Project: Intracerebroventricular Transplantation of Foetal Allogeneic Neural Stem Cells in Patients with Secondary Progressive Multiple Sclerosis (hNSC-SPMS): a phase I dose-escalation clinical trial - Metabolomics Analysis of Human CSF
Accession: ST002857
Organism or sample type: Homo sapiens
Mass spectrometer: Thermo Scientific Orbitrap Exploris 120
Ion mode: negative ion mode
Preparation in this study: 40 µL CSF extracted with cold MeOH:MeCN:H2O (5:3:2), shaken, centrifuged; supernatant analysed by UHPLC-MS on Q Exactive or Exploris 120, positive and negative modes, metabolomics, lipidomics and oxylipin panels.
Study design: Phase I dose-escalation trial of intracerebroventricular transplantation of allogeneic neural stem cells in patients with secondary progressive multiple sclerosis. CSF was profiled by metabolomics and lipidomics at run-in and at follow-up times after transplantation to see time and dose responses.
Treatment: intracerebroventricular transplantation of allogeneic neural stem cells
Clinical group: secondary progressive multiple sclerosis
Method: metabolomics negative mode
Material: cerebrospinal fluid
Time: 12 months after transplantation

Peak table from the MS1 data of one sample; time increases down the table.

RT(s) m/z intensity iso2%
140 391.2892 1.6e5 -
140 585.5287 1.5e5 -
140 501.1104 8.2e4 -
141 355.2488 1.3e5 -
141 353.1998 1.2e5 -
141 534.3545 1.1e5 -
141 149.0608 9.8e4 -
141 509.0645 1.3e6 -
141 333.2284 9.5e5 -
141 357.0133 5.3e5 -
141 943.1837 3.0e5 -
141 512.0389 2.2e5 -
141 426.1876 1.7e5 -
141 377.2996 1.6e5 -
141 443.1415 1.5e5 -
141 281.2486 1.3e5 -
141 660.0275 1.0e5 -
141 539.3263 8.4e4 -
141 95.9523 8.2e4 -
141 411.2339 7.9e4 -
141 449.0977 1.4e6 -
141 413.0156 8.3e5 -
141 436.0409 7.5e5 -
141 507.0307 7.2e5 -
141 377.0391 3.7e5 -
141 372.0650 3.7e5 -
141 437.1278 3.6e5 -
141 945.1830 3.6e5 -
141 313.0422 1.3e5 -
141 257.1758 9.4e4 -
141 948.1818 7.8e4 -
141 571.1114 7.6e4 -
141 957.1514 7.2e4 -
141 441.0656 2.1e5 -
141 650.0888 1.4e5 -
141 147.9465 1.0e5 -
141 235.0647 9.5e4 -
141 112.9993 9.1e4 -
142 343.1710 1.0e6 -
142 136.8632 5.8e5 -
